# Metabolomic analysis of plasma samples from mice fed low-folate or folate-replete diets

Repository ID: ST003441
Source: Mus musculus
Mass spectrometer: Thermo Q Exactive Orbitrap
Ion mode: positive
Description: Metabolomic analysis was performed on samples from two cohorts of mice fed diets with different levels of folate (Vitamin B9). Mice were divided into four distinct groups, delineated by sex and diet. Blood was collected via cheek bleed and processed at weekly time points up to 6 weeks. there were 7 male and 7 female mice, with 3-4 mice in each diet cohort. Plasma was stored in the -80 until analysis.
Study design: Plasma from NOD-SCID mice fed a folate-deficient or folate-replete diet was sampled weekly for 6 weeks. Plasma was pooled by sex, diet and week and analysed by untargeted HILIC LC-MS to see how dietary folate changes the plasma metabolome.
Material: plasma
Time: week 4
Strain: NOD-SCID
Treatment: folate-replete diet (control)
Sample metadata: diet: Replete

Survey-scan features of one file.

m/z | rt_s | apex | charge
198.087 | 377 | 3.7e6 | 1
118.090 | 377 | 2.5e6 | 1
130.086 | 378 | 1.5e6 | 1
473.177 | 379 | 4.4e6 | 1
95.060 | 379 | 1.2e6 | -
248.149 | 380 | 7.0e6 | 1
104.053 | 381 | 8.7e6 | 1
102.055 | 382 | 1.4e6 | -
104.053 | 385 | 9.2e6 | 1
123.055 | 385 | 3.8e6 | -
155.069 | 385 | 1.5e6 | -
188.071 | 386 | 1.6e8 | 1
205.097 | 386 | 8.1e7 | 1
150.058 | 386 | 6.5e7 | 1
156.072 | 386 | 3.1e7 | 1
133.032 | 386 | 3.1e7 | 1
138.049 | 386 | 1.6e7 | -
227.079 | 386 | 5.5e6 | 1
109.063 | 386 | 4.4e6 | -
144.081 | 386 | 4.4e6 | 1
151.062 | 386 | 3.7e6 | 1
132.081 | 386 | 2.9e6 | 1
170.060 | 386 | 2.0e6 | -
164.092 | 386 | 1.6e6 | 1
146.060 | 387 | 8.8e6 | 1
141.066 | 387 | 7.7e6 | 1
159.092 | 387 | 4.7e6 | 1
118.065 | 387 | 3.6e6 | 1
409.186 | 387 | 1.8e6 | 1
243.053 | 387 | 1.2e6 | -
188.079 | 388 | 1.2e6 | -
144.982 | 392 | 7.7e6 | -
112.051 | 393 | 1.7e6 | -
282.119 | 394 | 1.0e6 | 1
144.982 | 397 | 8.2e6 | -
231.170 | 399 | 1.5e6 | 1
146.980 | 402 | 3.5e6 | -
487.178 | 402 | 3.2e6 | 1
189.087 | 402 | 1.3e6 | 1
130.050 | 402 | 1.3e6 | -
112.051 | 404 | 8.3e6 | 1
144.982 | 404 | 8.2e6 | -
244.093 | 404 | 4.2e6 | 1
138.055 | 404 | 1.8e6 | -
266.075 | 404 | 1.5e6 | 1
171.113 | 408 | 3.8e6 | 1
616.175 | 409 | 4.6e6 | 1
149.023 | 409 | 1.6e6 | -
305.134 | 409 | 1.1e6 | 1
140.054 | 411 | 4.7e6 | 1
118.123 | 412 | 1.3e6 | -
139.050 | 413 | 7.3e7 | 1
121.040 | 413 | 2.2e6 | 1
204.134 | 413 | 1.3e6 | 1
130.086 | 414 | 1.0e6 | -
135.102 | 419 | 7.0e6 | -
148.097 | 419 | 2.7e6 | 1
870.703 | 419 | 1.9e6 | -
267.059 | 419 | 1.6e6 | 1
870.846 | 419 | 1.5e6 | -
187.058 | 419 | 1.4e6 | -
104.071 | 420 | 1.1e7 | 1
235.913 | 420 | 1.7e6 | -
157.061 | 421 | 8.0e6 | 1
144.982 | 421 | 7.7e6 | -
72.081 | 424 | 6.4e6 | -
119.090 | 425 | 2.0e6 | -
77.091 | 426 | 2.1e6 | -
130.086 | 427 | 1.4e7 | 1
870.989 | 427 | 1.8e6 | -
261.144 | 428 | 3.0e6 | 1
295.129 | 430 | 1.3e6 | 1
240.109 | 431 | 1.7e6 | -
72.081 | 432 | 2.7e7 | 1
124.087 | 433 | 5.6e6 | 1
733.254 | 433 | 1.4e6 | 1
870.560 | 433 | 1.3e6 | 1
118.086 | 434 | 9.9e7 | 1
170.092 | 434 | 2.6e7 | 1
124.100 | 434 | 1.1e7 | -
135.102 | 434 | 6.7e6 | -
77.091 | 434 | 5.7e6 | -
119.090 | 434 | 5.7e6 | 1
72.081 | 435 | 2.9e7 | 1
927.574 | 435 | 1.1e6 | -
250.051 | 437 | 1.5e6 | -
872.992 | 440 | 2.2e6 | -
873.135 | 441 | 2.4e6 | -
306.081 | 441 | 1.8e6 | 1
872.849 | 441 | 1.4e6 | -
927.240 | 441 | 1.3e6 | -
873.565 | 441 | 1.3e6 | -
152.057 | 442 | 5.4e6 | 1
284.099 | 442 | 3.0e6 | 1
70.065 | 442 | 1.9e6 | -
927.128 | 445 | 1.3e6 | 3
135.102 | 446 | 8.1e6 | -
873.278 | 446 | 2.2e6 | -
116.066 | 447 | 1.7e6 | -
116.075 | 448 | 1.8e6 | -
